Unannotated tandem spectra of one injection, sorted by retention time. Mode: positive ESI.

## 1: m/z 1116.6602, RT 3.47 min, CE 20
121.095=44
127.038=44
145.051=115
163.060=332
163.068=81
259.204=66
261.224=68
317.241=46
325.112=179
327.177=145
333.241=95
335.257=512
336.263=72
337.271=137
526.392=45
595.470=206
596.471=74
613.480=999
614.484=424
615.481=50
622.199=40

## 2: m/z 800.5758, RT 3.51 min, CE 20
184.075=999
185.075=44
782.513=44
782.567=320
783.573=205

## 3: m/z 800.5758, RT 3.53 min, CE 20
184.074=999
782.572=308
783.568=136

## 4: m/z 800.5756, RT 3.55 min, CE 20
184.074=999
185.078=53
782.567=263
783.568=68
784.581=84

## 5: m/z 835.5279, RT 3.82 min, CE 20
184.073=53
313.267=40
575.503=999
576.504=454
577.505=65

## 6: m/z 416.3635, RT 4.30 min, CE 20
150.063=104
150.075=199
151.077=999
152.076=47
152.085=182
153.083=76
161.051=68
191.110=269
416.367=256

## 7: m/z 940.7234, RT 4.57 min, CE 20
121.098=447
145.105=370
159.120=333
161.139=529
169.863=354
173.128=279
185.133=348
209.006=462
217.249=436
245.195=363
257.191=514
259.214=397
275.185=529
275.201=744
293.224=372
337.272=357
355.266=267
595.474=439
597.492=294
611.467=568
613.473=999
625.501=390
626.431=466
887.662=439
888.679=572
889.678=843
890.701=256
907.732=373

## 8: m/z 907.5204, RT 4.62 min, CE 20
424.283=70
525.155=123
541.215=42
569.196=999
570.212=424
571.175=77
571.209=162
597.195=239
598.166=45
598.215=55
599.180=61
601.214=71
628.219=188
629.228=801
630.220=421
631.235=145
808.595=49

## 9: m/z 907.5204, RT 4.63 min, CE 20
335.249=49
495.178=71
541.203=122
542.207=46
553.204=48
569.203=999
570.182=181
570.213=165
570.556=95
571.214=147
597.174=46
597.211=157
598.187=164
598.211=61
599.189=45
627.454=45
628.211=160
629.221=548
630.232=384
907.530=334

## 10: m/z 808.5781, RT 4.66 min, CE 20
146.981=428
184.070=19
184.080=40
339.962=17
397.386=26
465.249=55
506.392=29
557.764=33
603.509=50
603.534=41
603.559=27
604.540=47
607.688=40
625.503=182
625.533=308
626.513=149
626.553=18
749.501=246
749.543=44
750.516=131
751.504=21
751.536=65
752.523=26
808.578=999

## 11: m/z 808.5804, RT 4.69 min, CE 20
121.103=39
146.986=511
147.986=30
184.074=144
469.254=106
502.325=33
507.350=39
522.180=32
603.492=79
603.523=386
603.556=34
625.504=585
626.529=269
650.624=35
749.511=266
749.550=123
750.479=44
750.512=102
751.517=28
808.576=999

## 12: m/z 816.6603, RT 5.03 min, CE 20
121.102=48
135.119=48
184.074=780
185.076=64
262.251=202
263.242=79
264.271=45
280.260=187
298.275=58
299.266=212
356.341=76
394.361=50
497.156=52
505.346=45
601.609=63
618.579=160
630.550=60
631.566=71
636.577=342
636.606=443
637.582=227
637.607=302
637.646=73
654.592=999
654.629=202
655.609=634
656.589=44
798.641=70

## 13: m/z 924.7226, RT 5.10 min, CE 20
107.085=242
123.113=271
133.093=266
151.119=212
175.112=440
243.203=322
335.260=217
575.532=512
595.455=902
595.485=548
596.459=279
596.499=379
597.484=446
609.447=592
611.459=601
612.462=414
613.462=365
613.495=312
614.486=308
831.650=224
871.680=999
872.684=426
872.722=219
889.661=256
889.706=217
890.691=551
890.725=459
907.729=248

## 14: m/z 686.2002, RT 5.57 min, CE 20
147.067=297
207.036=381
210.020=196
221.085=376
222.084=162
223.069=110
223.085=252
266.985=112
267.001=192
267.995=101
281.055=142
282.059=133
324.986=106
341.017=999
342.023=553
343.020=484
344.014=131
355.063=172
355.079=152
356.060=181
357.058=131
357.077=164
429.089=335
430.088=401
430.104=150
431.087=388
432.096=109
686.201=281

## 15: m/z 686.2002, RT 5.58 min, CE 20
147.063=208
207.036=432
208.033=167
209.033=196
221.087=503
222.086=155
223.083=110
266.998=323
267.999=213
341.015=999
341.040=135
341.988=127
342.015=721
342.035=140
343.016=685
344.021=116
355.060=198
355.079=194
356.060=103
356.078=167
357.066=122
357.080=107
429.086=468
429.109=129
430.092=499
431.076=416
431.098=186
432.094=147

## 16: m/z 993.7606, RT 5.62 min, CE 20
282.280=564
283.279=159
304.264=887
305.269=166
306.279=836
307.281=127
573.488=784
574.490=308
575.504=999
576.508=431
577.515=52
597.488=490
598.500=270
976.736=58
977.727=42

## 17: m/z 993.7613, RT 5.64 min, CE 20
282.278=162
282.289=72
304.263=779
305.267=169
306.280=604
307.282=119
573.489=575
574.489=273
575.502=999
576.507=411
577.509=73
597.485=166
598.477=43
976.731=54

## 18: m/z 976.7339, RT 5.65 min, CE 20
282.280=174
304.264=941
305.268=210
306.279=615
307.288=83
573.485=499
574.495=250
575.502=999
576.504=383
597.488=110
754.597=75

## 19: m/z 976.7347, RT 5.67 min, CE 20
282.268=49
282.282=72
304.236=117
304.266=999
305.268=219
306.278=746
307.243=68
307.278=45
307.291=73
573.398=42
573.488=620
574.479=154
574.502=154
575.503=923
576.503=433
577.506=89
577.536=72
580.975=46
597.474=44
976.724=48

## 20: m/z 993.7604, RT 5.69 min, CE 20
239.225=64
282.282=44
304.263=887
305.265=234
306.278=576
307.283=135
573.486=610
574.491=263
575.501=999
576.506=448
577.513=82
976.738=41

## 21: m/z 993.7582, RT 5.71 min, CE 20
282.289=45
304.265=999
305.263=173
305.277=102
306.277=553
307.281=79
573.453=57
573.487=399
574.493=177
575.246=77
575.500=860
576.509=390
577.520=57
597.510=44

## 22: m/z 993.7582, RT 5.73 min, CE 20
282.268=47
304.266=846
305.255=337
305.275=176
306.276=258
306.288=319
307.283=118
573.491=548
574.446=48
574.482=130
574.508=61
575.503=999
576.508=645
597.486=42

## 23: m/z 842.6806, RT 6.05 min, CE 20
147.119=59
161.137=60
383.365=999
384.372=241
407.285=41

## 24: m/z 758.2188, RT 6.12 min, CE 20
147.060=47
147.069=231
148.066=65
207.034=96
221.087=229
222.084=57
267.003=98
281.051=999
282.056=253
283.048=90
283.070=64
326.967=81
341.017=327
342.024=102
343.017=59
355.070=146
356.068=64
415.034=194
429.078=201
429.104=64
430.083=73
431.082=42
503.107=199
504.090=57
505.107=86
758.224=219

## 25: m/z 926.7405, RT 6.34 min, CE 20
119.084=231
121.103=397
123.120=222
133.103=239
135.120=338
159.122=401
161.131=597
259.208=389
275.206=452
595.476=543
598.510=323
599.477=476
599.498=999
600.502=447
601.519=489
611.443=322
611.480=896
613.502=244
619.344=447
622.483=264
871.594=257
875.719=318
876.629=307
876.703=350
891.702=264
892.722=231
899.504=260
926.744=430

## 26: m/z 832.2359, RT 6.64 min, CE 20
147.066=109
207.033=129
221.068=71
221.086=391
222.089=54
266.988=106
267.002=143
268.000=63
281.051=478
282.052=106
283.053=45
295.097=71
326.965=63
341.019=182
342.015=62
342.268=45
355.069=999
356.065=337
356.080=126
357.068=135
400.963=48
415.021=66
415.041=82
429.088=97
503.099=67
832.236=246

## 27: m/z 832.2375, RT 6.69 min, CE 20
147.067=60
207.036=69
221.086=238
222.080=87
266.994=116
281.053=473
282.049=68
282.065=52
340.996=117
341.012=155
355.068=999
356.074=279
356.098=41
357.068=155
400.980=61
415.033=96
416.030=51
429.091=108
503.133=46
832.243=193

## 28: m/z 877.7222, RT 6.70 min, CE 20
107.081=60
134.113=460
147.080=50
147.121=54
171.123=76
203.177=87
259.201=125
265.252=90
294.219=55
315.231=81
321.202=64
327.214=55
340.309=50
437.326=60
467.381=92
485.350=61
499.413=51
544.480=81
579.485=220
595.451=136
595.479=140
597.491=150
598.465=72
600.484=67
602.501=51
731.595=616
796.633=56
877.710=999

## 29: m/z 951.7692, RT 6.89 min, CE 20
107.077=99
231.218=107
261.200=75
289.138=87
303.234=134
304.301=71
333.269=119
599.493=703
613.502=71
635.473=83
639.498=91
639.535=126
647.093=79
670.531=115
835.640=166
863.646=95
867.677=79
876.698=71
894.731=103
918.788=71
919.719=71
933.649=186
935.692=79
951.766=999

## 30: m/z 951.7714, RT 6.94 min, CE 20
156.143=161
243.186=104
278.186=90
293.236=137
315.226=184
547.446=109
573.500=208
595.479=99
615.499=104
653.472=99
677.572=85
799.640=293
875.661=123
875.734=222
935.753=642
949.720=90
949.796=123
951.762=999

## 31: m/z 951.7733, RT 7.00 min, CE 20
173.135=310
233.176=253
321.209=253
469.437=605
616.388=281
655.520=324
677.458=380
708.519=324
759.573=281
824.601=253
863.639=408
893.259=310
907.672=394
949.789=338
951.768=999

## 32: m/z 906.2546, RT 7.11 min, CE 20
147.066=145
167.176=72
207.033=104
221.085=455
222.089=78
266.999=58
267.012=53
281.052=515
282.056=57
283.053=54
295.106=88
341.018=520
342.007=62
342.025=98
343.015=55
355.069=999
356.067=286
357.070=97
400.989=42
415.040=48
429.044=57
429.069=272
429.092=659
430.093=266
430.112=61
431.088=177
906.251=330

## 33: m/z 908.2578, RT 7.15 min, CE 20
147.064=160
149.043=84
207.033=156
221.084=562
222.093=85
266.997=201
281.052=506
282.052=103
283.044=173
296.117=132
326.971=99
341.017=676
342.017=267
343.018=226
355.066=999
355.083=310
356.066=312
356.087=206
357.057=216
357.076=92
429.088=765
430.086=679
431.085=459
431.101=142
432.073=92
432.093=114
891.219=87
908.250=404

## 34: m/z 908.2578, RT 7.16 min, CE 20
147.066=168
207.033=240
221.078=315
221.089=352
222.086=160
267.003=258
281.051=569
283.048=145
295.097=136
340.879=168
341.019=601
342.011=260
342.031=137
343.001=169
343.023=118
355.070=793
356.045=187
356.062=761
356.083=209
357.068=219
357.084=314
417.033=65
418.067=112
429.087=999
430.074=121
430.097=567
431.091=376
908.251=488

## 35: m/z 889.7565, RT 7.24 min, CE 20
109.101=163
163.148=213
261.218=264
263.245=133
279.221=215
402.352=168
573.492=483
574.497=181
575.495=485
575.522=284
576.502=920
577.523=999
578.509=226
591.480=322
591.510=205
592.490=167
592.522=143
599.507=590
614.478=367
615.497=955
616.482=226
617.492=132
837.706=181
855.719=579
855.753=269
856.712=199
856.748=604
857.718=134

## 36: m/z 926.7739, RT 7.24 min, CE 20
123.111=70
125.138=72
145.108=74
187.129=72
231.177=68
241.203=125
251.232=102
259.197=72
332.261=51
385.338=64
455.382=51
461.223=53
517.424=53
533.178=79
584.459=51
599.520=238
601.480=115
601.518=62
613.470=223
613.509=53
615.478=49
615.543=66
629.496=225
878.704=57
894.768=74
908.729=57
912.500=55
926.768=999

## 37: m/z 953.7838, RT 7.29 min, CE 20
241.166=207
247.184=432
264.233=162
327.262=171
379.280=342
557.521=189
576.483=360
601.543=189
657.529=162
857.490=180
860.827=649
869.657=162
878.748=180
887.693=568
893.689=180
917.726=324
936.843=171
937.762=540
951.777=162
953.781=999

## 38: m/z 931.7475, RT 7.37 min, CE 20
149.124=189
157.100=459
161.132=189
196.213=234
259.239=198
263.255=207
331.271=225
377.256=279
491.387=162
593.568=297
595.468=234
599.507=162
603.531=333
616.504=198
616.549=333
617.519=189
621.507=162
631.396=243
631.509=207
635.493=999
635.586=198
855.666=792
857.737=225
896.745=162
898.809=225

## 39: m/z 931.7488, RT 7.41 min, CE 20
163.155=215
233.223=323
407.681=245
495.409=245
503.369=206
575.509=225
578.518=255
593.458=186
595.481=196
597.473=186
599.495=176
615.495=206
619.552=264
659.474=206
659.497=196
760.579=186
873.681=176
879.680=206
883.764=999
890.701=186
895.769=206
896.750=235
897.783=264
929.810=206
931.754=470

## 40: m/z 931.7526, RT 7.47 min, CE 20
111.119=328
135.117=718
163.151=468
169.121=312
265.209=500
312.944=328
335.241=343
535.427=281
547.468=562
576.502=484
592.512=312
599.525=999
601.504=375
603.502=281
615.468=281
615.507=390
619.556=562
630.535=734
633.577=297
677.462=312
843.576=297
871.735=312
872.732=328
883.816=343
896.777=593
897.772=453
915.779=328
929.783=650

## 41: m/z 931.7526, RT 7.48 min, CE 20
111.110=238
137.139=416
159.099=309
161.130=314
161.139=250
195.133=309
227.116=238
261.207=404
261.219=440
277.213=440
337.277=380
375.235=309
498.789=476
499.015=274
501.414=476
532.406=285
563.422=274
573.489=595
576.498=309
603.499=666
603.540=809
613.503=262
615.508=583
616.511=392
635.569=666
653.362=999
898.819=500
899.732=535

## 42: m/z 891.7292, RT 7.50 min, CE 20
109.103=48
117.063=74
121.101=104
131.081=47
135.110=49
135.117=52
147.114=53
261.215=87
261.225=98
575.500=65
576.501=90
577.499=83
577.526=86
579.521=72
593.508=49
595.470=999
596.479=372
597.462=69
597.496=102
598.481=66
615.495=54
616.505=130
617.516=173
873.697=122
874.681=55
891.742=123

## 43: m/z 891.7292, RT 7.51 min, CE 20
121.100=138
131.085=271
135.117=129
137.135=145
147.115=101
149.133=102
261.217=411
261.228=173
492.385=140
573.500=110
575.495=337
576.509=163
577.498=257
578.523=126
579.531=101
593.510=142
595.469=999
596.438=116
596.479=448
598.486=132
601.514=139
616.498=182
617.484=276
617.519=432
618.497=133
618.527=124
873.716=100
891.719=117

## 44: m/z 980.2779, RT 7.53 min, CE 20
147.060=284
207.027=70
207.035=98
221.085=559
222.085=64
266.994=59
281.050=999
282.051=235
283.044=92
295.101=74
341.004=131
341.022=188
342.023=113
355.070=595
356.064=105
356.080=63
357.060=51
369.126=56
415.033=181
429.083=374
429.103=229
430.084=122
430.099=86
431.068=60
503.107=303
504.106=120
505.107=87
980.271=339

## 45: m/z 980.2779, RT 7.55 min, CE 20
147.063=113
147.070=81
207.032=176
221.084=507
222.085=48
266.999=76
281.051=999
282.052=247
283.046=101
295.102=125
296.076=118
341.017=390
342.019=86
343.014=73
355.071=690
356.059=83
356.074=135
369.114=69
415.041=160
429.093=528
430.087=172
431.082=160
503.109=331
504.087=56
504.118=121
505.118=69
949.028=52
980.285=384

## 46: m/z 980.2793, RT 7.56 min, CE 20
147.067=135
148.068=71
207.031=165
221.084=588
222.083=83
267.000=70
281.049=999
281.065=234
282.049=230
283.050=109
295.106=115
341.019=541
341.036=139
342.019=95
355.071=716
356.078=250
357.070=95
415.040=294
416.049=91
429.084=869
429.101=294
430.098=244
431.079=152
503.112=414
504.086=140
504.118=110
505.107=76
980.279=488

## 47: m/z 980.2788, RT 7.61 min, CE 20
106.087=182
147.064=153
147.074=172
207.035=115
221.086=536
281.048=880
282.044=180
295.107=134
303.234=129
341.015=550
355.071=262
356.070=295
357.069=100
415.038=302
416.061=105
429.085=499
429.100=149
430.085=334
430.103=123
431.096=180
503.103=509
504.095=213
504.115=148
570.449=150
703.391=281
704.396=282
919.740=999
980.273=388

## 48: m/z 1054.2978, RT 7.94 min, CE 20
147.066=83
207.033=45
221.085=511
222.086=67
266.997=43
281.028=50
281.052=556
282.052=179
282.899=40
295.102=239
326.970=126
340.996=70
341.021=234
342.019=66
355.070=999
356.066=240
357.057=52
357.073=67
369.104=53
369.122=72
369.137=50
415.032=134
429.085=348
430.091=128
431.091=68
503.105=227
504.121=55
1054.294=394

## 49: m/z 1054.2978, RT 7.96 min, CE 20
147.067=83
207.032=149
221.080=256
221.092=205
281.053=470
282.050=191
295.097=123
296.103=111
341.011=162
342.027=51
355.069=999
356.065=253
357.073=60
415.042=91
429.089=311
430.093=154
502.975=48
503.104=193
504.113=56
1038.271=46
1054.292=425

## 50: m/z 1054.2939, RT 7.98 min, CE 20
147.062=85
207.031=68
221.086=603
222.092=81
266.996=53
281.030=78
281.053=791
282.053=132
295.103=151
341.012=255
341.026=129
355.070=999
356.050=128
356.072=315
356.088=80
357.066=85
369.119=61
400.990=60
415.056=67
429.069=150
429.099=307
430.094=105
503.111=162
549.017=182
578.128=56
1039.244=66
1054.282=338

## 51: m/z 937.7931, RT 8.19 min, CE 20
197.045=981
361.281=332
447.339=332
641.505=265
657.476=252
729.149=358
741.161=438
745.132=332
781.060=252
921.745=999

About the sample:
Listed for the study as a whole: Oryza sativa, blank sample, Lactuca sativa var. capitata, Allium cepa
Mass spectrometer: Waters Xevo G2 Q-Tof
Sample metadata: tissue: seed; strain: B01167; biomaterial provider: National BioResource Project; organism: Glycine soja
Data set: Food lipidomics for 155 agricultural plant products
